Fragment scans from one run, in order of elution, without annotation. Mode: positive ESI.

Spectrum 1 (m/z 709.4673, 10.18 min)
226.9537 113
246.9437 100
307.1105 129
365.1353 928
366.1354 361
388.0191 113
503.2581 110
636.4066 100
641.9053 122
673.1168 100
673.1995 142
677.0571 119
685.2379 116
686.1191 210
686.4633 354
686.7981 429
687.1407 999
687.4939 541
687.7932 403
688.1562 187
688.4745 142
690.4731 135
691.4399 132
691.8492 113
692.7935 106
705.4874 126
705.7958 103
705.9048 135
706.1333 242
706.2370 126
706.4701 210
707.1510 229
707.3373 174
707.4341 229
707.4941 319

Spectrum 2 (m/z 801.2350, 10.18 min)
87.0444 404
101.0699 448
115.0731 224
174.9546 262
203.1318 300
225.0136 224
226.9510 278
258.1802 344
362.9221 251
430.9181 284
475.3031 251
632.6408 240
686.7755 306
691.3555 229
771.4186 229
772.2009 306
777.5242 235
787.5353 235
796.4200 229
796.5192 262
796.9718 295
797.7108 235
799.5333 360
801.2260 999

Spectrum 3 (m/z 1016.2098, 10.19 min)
81.0313 180
87.0449 330
145.0826 182
158.9677 135
175.1320 153
197.9808 108
226.9539 241
244.1694 151
298.9730 119
338.1101 100
417.2450 116
475.2917 111
844.8239 106
937.1370 122
966.1483 108
994.6836 251
995.1860 280
995.6697 204
996.1971 161
997.1766 106
1010.7748 98
1010.9060 116
1011.6762 111
1012.7302 153
1013.2233 137
1013.4403 161
1013.7617 124
1014.3068 122
1014.5222 103
1016.2126 999

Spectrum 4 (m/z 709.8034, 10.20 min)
135.0120 95
177.0509 83
226.9496 224
244.1669 74
270.1532 99
291.1871 81
337.1081 76
343.9899 92
365.1366 386
366.1302 130
508.0005 90
572.2242 79
671.4624 79
671.6177 83
686.1129 252
686.4629 183
686.7401 106
686.8018 962
686.9763 88
687.1386 999
687.4737 458
687.8168 391
688.5010 113
690.8686 92
692.1394 113
694.4050 88
695.9911 106
700.8463 74
705.8207 79
706.1316 120
706.4969 206
706.7993 97
707.4554 278
707.4854 254
707.5789 76

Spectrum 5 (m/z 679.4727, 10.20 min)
87.0422 134
90.9748 101
99.0822 90
117.0912 108
184.8895 65
215.1458 200
226.9606 130
233.1729 94
244.1648 106
247.8256 97
258.1718 61
273.1890 80
305.8697 69
337.1043 551
338.1064 62
365.0644 85
365.1350 999
365.2096 65
366.1442 224
371.2443 61
409.2631 90
438.2850 124
438.7941 69
439.2002 75
495.2652 70
551.3438 118
621.4132 76
631.4089 92
632.4290 62
663.4703 135
676.4528 148
676.7864 223
677.1210 194
677.4103 741
677.7968 159
679.4651 196

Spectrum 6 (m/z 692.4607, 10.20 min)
87.0455 308
101.0964 154
158.9620 174
202.9184 144
218.0262 164
222.8686 144
226.9458 492
311.2896 144
327.1237 149
337.1045 179
354.9028 224
438.3082 204
450.4982 139
484.9086 154
487.0576 189
521.2104 144
634.4827 144
643.4465 219
666.7751 214
667.4487 298
667.7820 378
668.1285 234
668.4451 149
688.4308 159
689.4452 388
690.4693 363
690.6349 174
690.7471 159
690.7990 204
690.9391 204
692.4666 999

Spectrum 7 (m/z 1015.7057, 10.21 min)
87.0430 349
158.9650 208
203.1282 199
226.9482 203
275.0240 172
331.0077 239
355.2791 217
365.1385 265
417.2423 141
437.8911 159
457.2679 141
505.3372 239
519.0831 146
595.2048 159
677.4530 146
805.5245 164
853.5788 155
922.0786 141
936.6087 150
981.5731 146
988.2659 199
994.6945 676
995.1634 230
995.6796 186
996.1526 150
996.6910 168
1009.1467 172
1011.5887 146
1011.6786 164
1013.3855 164
1013.6594 172
1015.7052 999

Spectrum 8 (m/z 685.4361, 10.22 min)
665.4564 6
685.4363 999

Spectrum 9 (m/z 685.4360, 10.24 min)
685.1486 8
685.4359 999

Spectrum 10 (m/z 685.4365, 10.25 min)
685.4366 999

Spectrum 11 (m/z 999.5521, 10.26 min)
337.1037 999
338.1087 181
339.1138 26
685.4373 169
686.4393 72
999.5632 23

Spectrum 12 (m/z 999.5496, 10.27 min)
337.1046 999
338.1074 228
339.1086 42
685.3769 25
685.4340 137
686.4417 78
687.4407 23

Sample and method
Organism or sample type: Homo sapiens
Mass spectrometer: maXis
Material: feces
Project: Danone fermentation study
